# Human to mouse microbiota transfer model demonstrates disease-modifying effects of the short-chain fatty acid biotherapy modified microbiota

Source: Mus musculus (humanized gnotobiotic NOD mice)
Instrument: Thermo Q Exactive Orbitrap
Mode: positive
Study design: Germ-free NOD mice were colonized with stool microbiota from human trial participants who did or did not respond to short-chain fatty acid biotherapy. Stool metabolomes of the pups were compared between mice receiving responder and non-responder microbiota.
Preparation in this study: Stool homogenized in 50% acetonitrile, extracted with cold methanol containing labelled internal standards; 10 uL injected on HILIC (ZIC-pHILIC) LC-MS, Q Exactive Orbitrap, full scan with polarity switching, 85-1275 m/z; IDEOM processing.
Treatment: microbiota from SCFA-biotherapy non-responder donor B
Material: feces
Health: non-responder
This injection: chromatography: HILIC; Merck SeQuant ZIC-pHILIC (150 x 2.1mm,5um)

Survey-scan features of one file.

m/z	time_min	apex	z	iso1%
146.1281	12.95	2.1e6	-	-
285.1275	12.95	1.6e6	-	-
215.1032	12.95	1.3e6	-	-
205.0915	12.95	1.0e6	-	-
202.1079	12.97	3.1e6	-	-
311.1596	12.97	2.7e6	-	-
237.0973	12.97	2.2e6	-	-
701.4936	12.97	2.0e6	1	49
221.1219	12.97	1.5e6	-	-
176.1001	12.97	1.3e6	-	-
396.1872	12.97	1.2e6	-	-
277.1035	12.97	1.1e6	-	-
146.1648	12.97	1.1e6	-	-
470.1875	12.98	4.3e6	-	-
227.0644	12.98	4.1e6	-	-
275.1362	12.98	3.4e6	-	-
204.0637	12.98	2.2e6	-	-
147.1150	12.98	1.9e6	-	-
291.1195	12.98	1.2e6	-	-
334.1258	12.98	1.2e6	-	-
229.1187	13.00	2.0e6	-	-
275.0743	13.00	1.7e6	-	-
88.0757	13.00	1.7e6	-	-
341.1345	13.00	1.6e6	-	-
350.1453	13.00	1.4e6	-	-
248.0273	13.00	1.3e6	-	-
300.1067	13.00	1.1e6	-	-
254.1151	13.00	1.0e6	-	-
207.0768	13.00	1.0e6	-	-
160.1154	13.01	4.8e6	-	-
123.0443	13.01	3.9e6	-	-
324.1298	13.01	3.0e6	-	-
119.0493	13.01	2.4e6	-	-
347.1249	13.01	2.3e6	-	-
356.1567	13.01	2.3e6	-	-
226.0456	13.01	2.3e6	-	-
323.0642	13.03	4.7e6	-	-
192.1090	13.03	3.6e6	-	-
203.1031	13.03	2.9e6	-	-
349.1110	13.03	2.8e6	-	-
160.1843	13.03	1.9e6	-	-
348.1442	13.03	1.8e6	-	-
302.1223	13.03	1.4e6	-	-
343.1620	13.03	1.1e6	-	-
329.0844	13.03	1.1e6	-	-
569.1690	13.03	1.1e6	-	-
241.0912	13.04	4.2e6	-	-
161.0922	13.04	3.1e6	-	-
146.1057	13.04	2.8e6	-	-
298.1017	13.04	2.7e6	-	-
188.1034	13.04	2.7e6	-	-
345.0460	13.04	2.4e6	-	-
202.0957	13.04	2.2e6	-	-
305.0847	13.04	2.0e6	-	-
329.1708	13.04	1.7e6	-	-
319.1622	13.04	1.5e6	-	-
335.1356	13.04	1.2e6	-	-
148.1222	13.04	1.2e6	-	-
385.1719	13.04	1.2e6	-	-
397.1610	13.04	1.2e6	-	-
160.1077	13.06	3.5e6	-	-
231.0979	13.06	2.2e6	-	-
147.0442	13.06	2.0e6	-	-
147.0768	13.06	2.0e6	-	-
146.0949	13.06	1.6e6	-	-
331.1980	13.06	1.4e6	-	-
309.1385	13.06	1.4e6	-	-
367.1504	13.06	1.3e6	-	-
273.1076	13.06	1.2e6	-	-
231.1455	13.07	3.6e6	-	-
260.1493	13.07	1.9e6	-	-
146.1338	13.07	1.5e6	-	-
183.0768	13.07	1.2e6	-	-
268.1178	13.07	1.0e6	-	-
289.1521	13.09	1.2e6	-	-
169.0591	13.09	1.1e6	-	-
415.1704	13.10	1.9e6	-	-
187.0720	13.10	1.6e6	-	-
127.0687	13.10	1.4e6	-	-
283.1237	13.10	1.1e6	-	-
300.1201	13.10	1.0e6	-	-
220.0822	13.12	3.9e6	-	-
254.1238	13.12	1.0e6	-	-
216.0874	13.13	4.3e6	-	-
287.1239	13.13	3.3e6	-	-
188.0923	13.13	1.7e6	-	-
418.1968	13.13	1.5e6	-	-
144.1021	13.13	1.3e6	-	-
345.1787	13.13	1.2e6	-	-
325.1384	13.13	1.0e6	-	-
198.0765	13.15	2.7e6	-	-
302.0870	13.15	1.7e6	-	-
182.0944	13.15	1.4e6	-	-
430.1572	13.15	1.3e6	-	-
274.0921	13.16	4.7e6	-	-
283.1658	13.18	1.9e6	-	-
225.0372	13.18	1.5e6	-	-
313.1152	13.18	1.0e6	-	-
277.1228	13.20	5.2e6	-	-
188.0358	13.20	2.9e6	-	-
